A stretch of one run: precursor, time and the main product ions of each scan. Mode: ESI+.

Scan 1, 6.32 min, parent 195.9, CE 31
> 40 %: 164.0

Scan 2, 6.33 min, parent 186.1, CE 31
> 40 %: 153.9
10–40 %: 110.1 167.1 168.1 169.0
≤ 10 %: 123.2 126.1 139.1 140.2 141.1 143.1 155.0 157.1 158.1 170.1 171.8

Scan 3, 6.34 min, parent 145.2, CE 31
> 40 %: 127.0
10–40 %: 85.1 99.1
≤ 10 %: 98.1 101.0 102.0

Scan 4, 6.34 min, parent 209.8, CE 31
> 40 %: 177.9
10–40 %: 139.1 167.1 192.0
≤ 10 %: 163.0 164.0 165.1 166.1 168.1 176.9 179.3 180.0 181.0 182.0 191.0 193.1 195.0

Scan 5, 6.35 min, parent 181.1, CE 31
> 40 %: 133.2 134.2 149.0
10–40 %: 135.1
≤ 10 %: 105.1 132.3 136.2 152.1 153.1 161.0 162.0 163.0 164.1

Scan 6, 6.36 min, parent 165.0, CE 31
> 40 %: 132.0 133.0
10–40 %: 118.0 134.0
≤ 10 %: 150.0

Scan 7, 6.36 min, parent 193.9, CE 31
> 40 %: 147.0 149.1 161.9
10–40 %: 148.3 161.0 165.0 175.0 176.1
≤ 10 %: 121.0 135.2 150.0 151.1 152.1 163.0 164.3 166.1 177.1 179.9

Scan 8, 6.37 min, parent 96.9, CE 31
> 40 %: 69.1 79.1
10–40 %: 55.2 67.6
≤ 10 %: 70.1 96.9

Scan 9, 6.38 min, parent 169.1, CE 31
> 40 %: 136.9 151.1
10–40 %: 123.2 141.1 150.2
≤ 10 %: 107.2 109.2 133.1 140.1 152.2

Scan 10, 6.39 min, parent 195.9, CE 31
> 40 %: 164.1

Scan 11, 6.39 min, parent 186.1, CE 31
> 40 %: 110.1 153.9 167.1 168.3 169.1
10–40 %: 123.2 126.1 139.1 140.1 141.0 143.1 149.2 153.0 154.9 157.1 158.1 170.0
≤ 10 %: 159.1

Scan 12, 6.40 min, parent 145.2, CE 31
> 40 %: 127.0
10–40 %: 85.1 99.1
≤ 10 %: 98.3

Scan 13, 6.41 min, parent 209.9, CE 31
> 40 %: 177.9
≤ 10 %: 139.1 163.1 164.0 167.1 182.0 191.1 192.1

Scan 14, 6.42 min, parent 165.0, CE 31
> 40 %: 133.0
10–40 %: 132.0 134.0
≤ 10 %: 118.0 150.9

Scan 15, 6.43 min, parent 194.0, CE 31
> 40 %: 149.1 162.0
10–40 %: 147.0 148.2 161.2 165.0 175.0
≤ 10 %: 135.2 150.1 151.1 152.2 163.0 164.1 166.1 176.1 177.0 179.9

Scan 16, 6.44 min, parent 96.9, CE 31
> 40 %: 69.1 79.1
10–40 %: 55.2
≤ 10 %: 67.2 79.8 97.0

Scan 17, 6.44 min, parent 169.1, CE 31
> 40 %: 151.1
10–40 %: 123.1 137.0 141.1 150.3
≤ 10 %: 107.1 109.1 125.1 136.1 140.1 152.1

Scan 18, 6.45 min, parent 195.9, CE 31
> 40 %: 164.0

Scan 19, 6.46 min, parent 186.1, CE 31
> 40 %: 110.0 167.0 168.3 169.1 170.0
10–40 %: 120.1 123.2 126.2 139.1 140.1 141.1 143.0 149.1 151.1 154.0 157.1
≤ 10 %: 104.2 158.2

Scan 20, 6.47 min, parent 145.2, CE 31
> 40 %: 127.0
10–40 %: 99.1
≤ 10 %: 85.1 98.2 102.0

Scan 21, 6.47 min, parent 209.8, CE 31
> 40 %: 177.9
≤ 10 %: 139.1 163.1 164.0 167.2 180.0 182.0 191.1 192.0

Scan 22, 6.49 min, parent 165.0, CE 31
> 40 %: 133.0
10–40 %: 132.0 134.0
≤ 10 %: 118.0 150.9

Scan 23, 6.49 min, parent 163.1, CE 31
> 40 %: 107.2 131.0 132.0 134.0
10–40 %: 89.2 118.0 130.0 145.1
≤ 10 %: 101.1 105.1 116.0 117.2 119.0 135.1 144.3 149.8

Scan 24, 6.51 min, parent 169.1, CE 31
> 40 %: 151.1
10–40 %: 123.1 137.0 141.1 150.3
≤ 10 %: 107.1 109.2 136.1 140.2 149.0 152.1

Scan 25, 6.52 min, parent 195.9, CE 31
> 40 %: 164.1

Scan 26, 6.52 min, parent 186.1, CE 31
> 40 %: 110.1 167.1 168.2 169.0 170.1
10–40 %: 123.2 126.2 139.2 140.2 141.1 143.0 154.0 157.1 158.1
≤ 10 %: 111.1 149.1 151.2 153.0

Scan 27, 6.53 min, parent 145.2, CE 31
> 40 %: 127.0
10–40 %: 85.1 99.1
≤ 10 %: 98.1 102.0

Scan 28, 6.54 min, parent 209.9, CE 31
> 40 %: 177.9
≤ 10 %: 139.1 163.0 164.0 167.1 192.1

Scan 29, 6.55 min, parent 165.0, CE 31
> 40 %: 133.0
10–40 %: 132.0 134.0
≤ 10 %: 118.0

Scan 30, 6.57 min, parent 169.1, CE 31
> 40 %: 151.1
10–40 %: 123.1 137.0 141.2 150.4
≤ 10 %: 107.2 109.2 140.3 149.1 152.1

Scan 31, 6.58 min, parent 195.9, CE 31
> 40 %: 164.1

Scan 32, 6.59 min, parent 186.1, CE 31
> 40 %: 110.0 167.1 169.0 170.0
10–40 %: 123.2 126.0 139.1 140.1 143.1 151.1 154.0 157.1 168.1
≤ 10 %: 111.1 141.0 149.1 153.0 158.2

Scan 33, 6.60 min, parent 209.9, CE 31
> 40 %: 177.9
≤ 10 %: 139.1 163.0 164.0 167.1

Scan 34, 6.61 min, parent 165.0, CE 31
> 40 %: 133.0
10–40 %: 132.0 134.0
≤ 10 %: 118.0 149.9 150.9

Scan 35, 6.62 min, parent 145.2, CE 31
> 40 %: 127.0
10–40 %: 85.1 99.1
≤ 10 %: 98.3 102.1

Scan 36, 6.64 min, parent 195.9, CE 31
> 40 %: 164.0

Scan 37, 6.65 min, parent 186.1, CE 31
> 40 %: 110.1 167.1 168.2 169.1 170.0
10–40 %: 123.1 139.2 140.1 143.1 151.2 157.2
≤ 10 %: 104.1 120.1 126.2 141.1 153.0 154.0 158.2

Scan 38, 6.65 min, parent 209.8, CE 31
> 40 %: 177.9
≤ 10 %: 139.2 163.1 164.0 167.1 191.1 192.1

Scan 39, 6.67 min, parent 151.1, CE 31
> 40 %: 107.1 133.0
10–40 %: 109.2 123.2 132.1
≤ 10 %: 93.1 104.2 121.1 122.1 124.2 131.3 134.0

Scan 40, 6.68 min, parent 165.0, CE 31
> 40 %: 132.0 133.0
10–40 %: 118.0 134.0
≤ 10 %: 147.0 149.9

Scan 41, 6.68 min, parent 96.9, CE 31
> 40 %: 79.1
10–40 %: 55.1 69.1
≤ 10 %: 80.0 96.9

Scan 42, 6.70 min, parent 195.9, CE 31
> 40 %: 164.1

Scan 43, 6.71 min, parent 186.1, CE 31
> 40 %: 110.1 167.1 169.0 170.1
10–40 %: 123.2 139.1 143.2 151.2 157.0 168.2
≤ 10 %: 95.1 111.1 120.1 140.1 142.5 149.1 153.0 158.1

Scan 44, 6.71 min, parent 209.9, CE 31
> 40 %: 178.0
≤ 10 %: 139.1 163.0 164.0 167.2 192.1 195.6

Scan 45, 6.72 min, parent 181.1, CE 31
> 40 %: 133.1 134.1 149.0
10–40 %: 135.1 152.1 163.1
≤ 10 %: 151.0 153.1 162.1 164.2

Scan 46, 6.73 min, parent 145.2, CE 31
> 40 %: 127.0
10–40 %: 85.1 99.1
≤ 10 %: 98.2 102.0

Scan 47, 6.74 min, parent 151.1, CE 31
> 40 %: 107.1 133.0
10–40 %: 109.1 123.2 132.0
≤ 10 %: 93.2 122.1 131.3 134.2

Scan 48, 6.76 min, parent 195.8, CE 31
> 40 %: 164.0
≤ 10 %: 151.0 177.1 178.1

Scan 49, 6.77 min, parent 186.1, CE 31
> 40 %: 110.0 167.0 168.2 169.0 170.0
10–40 %: 120.1 123.1 139.1 143.1 151.1 157.1
≤ 10 %: 95.2 104.1 126.0 140.2 149.1 153.0 158.1

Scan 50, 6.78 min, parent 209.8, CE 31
> 40 %: 178.0
10–40 %: 163.1
≤ 10 %: 139.1 164.1 167.1 179.9 182.1 191.1 192.1

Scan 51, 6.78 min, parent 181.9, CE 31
> 40 %: 133.2 134.1 135.1
10–40 %: 149.0 163.1 164.0
≤ 10 %: 136.1 150.0 153.0 154.1 161.0 162.0

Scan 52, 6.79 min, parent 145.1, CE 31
> 40 %: 127.1
10–40 %: 85.1 99.1
≤ 10 %: 98.3 102.0 126.2

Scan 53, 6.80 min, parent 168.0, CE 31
> 40 %: 150.0
10–40 %: 121.1 135.0 139.1 140.1 149.1 151.1
≤ 10 %: 95.2 97.1 105.2 107.1 109.2 122.2 123.2 124.2 125.2 126.2 136.0

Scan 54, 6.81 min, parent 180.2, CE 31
> 40 %: 133.1 134.1 163.1
10–40 %: 135.2 151.0 152.0 161.0 162.0
≤ 10 %: 112.2 121.2 123.1 132.2 137.2 145.1 147.9 148.9 150.0 153.1

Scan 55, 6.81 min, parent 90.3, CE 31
> 40 %: 62.2 72.1
10–40 %: 61.5 73.1
≤ 10 %: 74.2 90.3

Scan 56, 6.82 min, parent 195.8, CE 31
> 40 %: 164.0
10–40 %: 163.2
≤ 10 %: 149.1 151.1 167.0 177.1 178.0

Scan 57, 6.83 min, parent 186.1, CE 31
> 40 %: 110.1 167.1 168.3 169.1 170.1
10–40 %: 120.0 123.2 139.1 140.1 143.0 151.1 157.2
≤ 10 %: 77.2 95.1 104.1 111.2 126.2 149.1

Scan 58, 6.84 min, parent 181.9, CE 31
> 40 %: 133.2 134.1 135.1
10–40 %: 149.0 163.1 164.0
≤ 10 %: 136.1 140.1 150.0 153.1 154.1 161.0 162.0 165.1

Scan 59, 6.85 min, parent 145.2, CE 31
> 40 %: 127.0
10–40 %: 85.1 99.1
≤ 10 %: 98.3 102.0

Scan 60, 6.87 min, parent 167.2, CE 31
> 40 %: 120.1 121.1 135.0 149.1
10–40 %: 107.2 123.1 125.1 138.1 139.1 148.2 150.1
≤ 10 %: 105.1 109.2 122.1 124.1 132.0 136.0 140.1

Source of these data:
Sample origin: Rattus norvegicus
Acquired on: Thermo Q Exactive Orbitrap
Method: positive mode, reversed phase C18-PFP
Material: brain tissue
This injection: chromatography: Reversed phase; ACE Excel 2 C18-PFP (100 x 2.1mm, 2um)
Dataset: Cocaine administration and withdrawal
